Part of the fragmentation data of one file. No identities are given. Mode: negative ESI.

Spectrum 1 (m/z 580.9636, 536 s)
113.020(50)
124.005(734)
268.990(50)
271.003(999)
460.907(50)

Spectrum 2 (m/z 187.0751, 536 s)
59.011(500)
61.986(500)
70.028(245)
72.044(999)
124.000(245)
124.014(999)

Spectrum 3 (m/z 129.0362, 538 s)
42.000(666)
49.013(333)
57.034(999)
68.995(333)
83.056(666)

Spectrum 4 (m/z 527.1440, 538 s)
44.997(17)
85.014(17)
113.025(34)
157.027(34)
187.047(34)
205.049(34)
247.057(34)
262.021(15)
301.072(51)
307.070(34)
319.070(17)
345.123(15)
367.096(86)
467.114(69)
527.139(999)

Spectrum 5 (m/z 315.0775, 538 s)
45.989(28)
59.014(65)
61.986(440)
74.987(32)
88.051(28)
124.005(129)
137.034(32)
150.041(340)
162.031(65)
177.859(28)
207.069(28)
227.058(28)
255.232(999)

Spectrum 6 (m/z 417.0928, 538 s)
59.014(54)
61.985(999)

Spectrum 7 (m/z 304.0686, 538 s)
79.955(86)
124.004(999)

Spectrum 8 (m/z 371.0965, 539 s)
59.007(42)
59.012(292)
61.985(999)
101.022(42)
123.999(21)
124.005(62)
223.019(21)

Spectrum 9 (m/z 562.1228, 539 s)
61.985(999)

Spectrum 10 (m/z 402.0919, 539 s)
61.986(999)

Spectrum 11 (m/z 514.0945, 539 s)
46.987(55)
61.987(999)
73.026(55)
89.022(131)
111.023(55)
143.989(55)
176.064(55)
221.069(55)
320.968(55)
334.087(131)
350.144(55)
367.105(202)
401.839(55)
486.096(55)

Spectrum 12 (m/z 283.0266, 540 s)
42.999(416)
59.010(559)
115.023(280)
118.975(416)
120.971(416)
127.015(280)
138.974(137)
151.069(120)
162.983(999)
179.079(120)
186.977(416)

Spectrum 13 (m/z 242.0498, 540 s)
61.986(999)

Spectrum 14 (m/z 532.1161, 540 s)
61.985(999)
81.032(152)
352.095(152)

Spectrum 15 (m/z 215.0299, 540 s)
59.009(489)
59.016(999)
78.957(428)
114.996(489)
143.994(428)

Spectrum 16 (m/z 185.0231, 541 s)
78.957(999)
110.980(146)

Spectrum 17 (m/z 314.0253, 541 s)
61.985(598)
86.026(172)
113.056(172)
124.007(999)
222.923(172)
277.933(172)

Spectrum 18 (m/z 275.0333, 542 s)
59.010(60)
79.952(60)
124.005(999)
128.036(89)

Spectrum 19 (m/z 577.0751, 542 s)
61.985(999)
221.058(22)
532.092(22)
532.118(46)

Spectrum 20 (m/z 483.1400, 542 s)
89.021(59)
128.032(999)
131.034(24)
179.047(35)
221.061(376)
245.061(24)
248.084(24)

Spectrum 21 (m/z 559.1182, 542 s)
59.013(447)
87.001(147)
87.009(447)
141.019(129)
159.029(147)
179.045(147)
179.051(300)
219.044(147)
243.047(129)
279.038(748)
280.956(129)
317.009(129)
367.107(129)
396.984(129)
408.083(999)
415.154(129)
430.059(748)

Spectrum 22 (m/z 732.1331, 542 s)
210.037(214)
279.057(999)
387.023(214)
430.073(245)
452.059(245)
564.995(214)
581.115(999)

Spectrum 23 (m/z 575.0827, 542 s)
286.016(30)
295.010(69)
367.096(69)
424.063(999)

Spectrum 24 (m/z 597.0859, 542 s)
128.031(193)
279.057(999)
430.076(75)
468.031(56)

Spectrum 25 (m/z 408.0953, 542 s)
124.004(999)

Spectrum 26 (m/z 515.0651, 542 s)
128.033(428)
213.001(489)
213.015(999)
267.026(428)
305.027(428)
335.073(489)
348.935(489)
366.055(428)
437.217(428)
455.044(489)

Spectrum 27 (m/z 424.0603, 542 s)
203.022(83)
255.974(95)
295.014(999)
311.980(83)
379.972(83)

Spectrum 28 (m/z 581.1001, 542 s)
128.031(73)
279.057(999)
283.034(29)
430.073(73)

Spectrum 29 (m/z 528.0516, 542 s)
61.981(328)
113.017(670)
132.122(287)
203.047(287)
213.000(328)
279.073(999)
307.058(328)
333.987(287)
367.091(328)
368.091(670)
446.017(287)

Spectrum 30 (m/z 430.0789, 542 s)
128.032(999)
279.057(426)

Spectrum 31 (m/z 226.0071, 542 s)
43.015(197)
45.990(999)
71.009(401)
74.024(172)
96.954(197)
124.008(172)
128.029(598)
150.005(197)
155.003(172)
181.997(197)

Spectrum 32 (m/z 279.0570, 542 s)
128.032(999)

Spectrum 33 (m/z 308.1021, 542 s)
128.032(999)

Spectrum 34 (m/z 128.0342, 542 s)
45.990(53)
72.004(53)
82.028(858)
86.029(108)
128.032(999)

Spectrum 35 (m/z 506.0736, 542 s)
206.046(214)
283.020(214)
295.015(744)
342.061(214)
355.055(744)
386.208(214)
424.067(999)
446.031(245)

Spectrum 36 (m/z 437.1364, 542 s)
125.028(20)
128.036(999)
202.976(20)
226.012(48)
262.031(20)
293.093(20)
295.015(48)
316.994(23)
349.132(20)

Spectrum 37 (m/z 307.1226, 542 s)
42.996(102)
44.996(102)
59.010(310)
71.006(208)
85.004(102)
101.022(208)
113.024(208)
115.019(208)
125.020(102)
127.019(310)
139.012(102)
139.016(102)
145.025(310)
157.030(999)
169.034(208)
187.037(604)
217.054(417)
247.056(310)

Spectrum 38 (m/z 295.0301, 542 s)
59.010(47)
84.045(47)
121.027(20)
128.034(999)
145.053(20)
191.027(20)
221.098(20)

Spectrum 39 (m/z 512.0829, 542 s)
99.008(92)
128.036(319)
186.038(92)
265.030(92)
279.057(999)
301.033(92)
332.061(105)
398.078(92)

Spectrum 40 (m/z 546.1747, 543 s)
61.988(28)
246.066(28)
366.103(999)

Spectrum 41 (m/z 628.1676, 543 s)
87.006(115)
89.020(36)
101.022(36)
128.032(999)
131.030(36)
147.028(54)
159.019(36)
159.031(54)
161.044(109)
177.035(172)
179.055(392)
219.042(36)
225.050(36)
249.053(36)
279.073(54)
339.093(54)

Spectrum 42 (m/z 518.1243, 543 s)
367.099(999)

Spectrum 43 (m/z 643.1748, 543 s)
128.032(999)
141.011(197)
159.024(401)
177.039(401)
219.044(401)
221.065(598)
231.050(197)
249.052(401)
263.069(401)
279.045(197)
291.061(598)
309.075(598)
321.066(197)
333.080(598)
351.082(197)
375.096(401)
381.098(598)
598.156(401)

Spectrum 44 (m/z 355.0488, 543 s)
59.012(197)
59.015(401)
134.036(197)
146.046(172)
192.996(172)
213.006(401)
226.051(598)
277.143(172)
295.027(999)

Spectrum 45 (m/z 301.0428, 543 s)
59.019(340)
91.940(146)
121.062(146)
128.029(506)
134.992(340)
150.019(999)
221.190(146)
241.204(166)
241.215(506)
267.998(146)

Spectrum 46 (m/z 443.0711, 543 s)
43.018(428)
79.954(428)
101.012(489)
124.005(428)
128.029(999)
164.070(428)
211.110(428)
218.978(999)
263.056(489)
279.050(999)
301.019(489)
323.017(489)

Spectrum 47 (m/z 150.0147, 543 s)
41.996(999)
107.044(428)

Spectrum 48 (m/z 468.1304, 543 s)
89.023(34)
128.032(999)
179.051(54)

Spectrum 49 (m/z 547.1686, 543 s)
307.078(29)
367.102(999)

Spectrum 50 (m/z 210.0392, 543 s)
43.546(27)
116.068(27)
128.031(999)
166.028(30)

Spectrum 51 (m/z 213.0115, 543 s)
61.986(999)
128.029(330)

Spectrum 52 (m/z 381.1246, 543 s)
59.012(103)
95.010(22)
124.005(22)
141.091(22)
150.041(999)
187.065(25)
190.036(179)
196.008(22)
201.033(25)
207.053(52)
207.067(52)

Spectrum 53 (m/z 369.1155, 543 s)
42.997(26)
59.013(43)
71.011(79)
85.006(32)
85.026(32)
101.020(26)
113.023(267)
115.017(26)
125.023(26)
145.028(26)
157.029(32)
171.044(26)
189.053(301)
207.065(775)
249.072(616)
279.085(266)
309.090(409)
369.115(999)

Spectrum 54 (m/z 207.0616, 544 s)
41.004(214)
59.015(999)
61.985(214)
83.038(214)
87.006(245)
121.061(214)
133.069(214)
150.038(500)

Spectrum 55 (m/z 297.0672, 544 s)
59.012(245)
69.035(214)
87.004(214)
98.024(245)
116.075(999)
117.073(744)
146.043(245)
165.131(214)
181.022(245)
181.030(245)
198.039(214)
264.982(214)

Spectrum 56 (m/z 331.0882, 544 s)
59.008(125)
61.988(256)
128.031(999)
129.030(125)
150.020(125)
159.052(110)
183.950(110)

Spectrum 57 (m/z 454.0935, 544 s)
115.990(34)
128.034(118)
207.062(39)
248.005(39)
268.202(34)
305.168(34)
369.118(999)
410.439(34)

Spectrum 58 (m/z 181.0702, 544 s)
43.016(82)
55.015(82)
59.012(999)
71.011(919)
73.026(137)
79.954(395)
83.013(82)
89.023(82)
101.019(27)

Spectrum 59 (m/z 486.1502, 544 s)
61.985(37)
74.020(42)
116.029(42)
146.042(999)
347.961(37)
385.160(42)

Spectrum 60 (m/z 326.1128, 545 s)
72.047(72)
74.025(448)
84.046(112)
98.026(47)
104.037(77)
116.036(724)
146.047(999)

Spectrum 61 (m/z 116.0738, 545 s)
42.000(428)
59.011(489)
59.014(999)
74.022(428)
99.928(428)

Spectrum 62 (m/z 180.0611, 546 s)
41.014(30)
58.003(62)
59.013(999)
60.018(229)
68.021(30)
72.017(124)

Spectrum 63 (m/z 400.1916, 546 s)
55.017(69)
61.984(46)
99.004(999)
117.015(43)
134.045(177)
300.184(93)

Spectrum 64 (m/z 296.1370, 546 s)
61.987(615)
89.017(24)
89.024(74)
112.944(24)
116.070(999)
133.006(21)
178.160(21)

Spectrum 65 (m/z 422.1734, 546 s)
61.984(109)
99.000(53)
99.011(217)
138.997(217)
165.963(47)
198.084(53)
211.977(47)
224.085(47)
255.972(53)
295.120(47)
322.160(629)
388.222(47)
422.175(999)

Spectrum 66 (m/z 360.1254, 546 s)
59.008(22)
59.011(118)
60.014(22)
71.009(43)
72.013(22)
89.024(217)
90.028(43)
93.033(32)
113.024(32)
119.030(43)
163.037(236)
180.066(999)

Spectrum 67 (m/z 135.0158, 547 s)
47.967(999)
92.018(489)

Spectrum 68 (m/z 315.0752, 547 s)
59.014(94)
61.988(907)
62.991(234)
71.009(46)
80.025(40)
97.025(40)
135.013(234)
135.030(94)
141.004(40)
146.042(46)
150.041(522)
162.033(46)
178.984(40)
202.973(40)
217.076(40)
255.230(999)

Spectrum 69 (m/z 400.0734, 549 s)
61.981(140)
61.986(999)
81.947(123)
85.026(286)
101.019(123)
113.018(286)
119.027(140)
134.037(140)
134.045(427)
162.055(123)
179.057(286)
223.941(123)
279.043(123)

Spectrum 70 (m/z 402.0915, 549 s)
61.986(999)

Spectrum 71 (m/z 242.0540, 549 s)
61.986(999)

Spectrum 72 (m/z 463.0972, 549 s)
61.984(34)
71.013(34)
113.022(69)
120.976(34)
124.009(34)
138.981(52)
141.013(34)
157.026(52)
162.981(52)
187.033(85)
221.007(52)
223.003(367)
247.007(168)
247.057(69)
265.012(245)
283.025(492)
307.083(69)
367.105(999)

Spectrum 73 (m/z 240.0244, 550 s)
59.012(999)
60.015(359)
61.987(123)
71.011(179)
72.014(156)
86.030(38)
89.021(102)
90.024(68)
101.022(27)
120.036(32)

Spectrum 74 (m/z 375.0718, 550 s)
59.012(999)
85.025(137)
89.017(67)
101.023(67)
113.025(137)
119.030(137)
132.026(59)
161.037(59)
202.043(67)
216.989(67)
313.154(59)
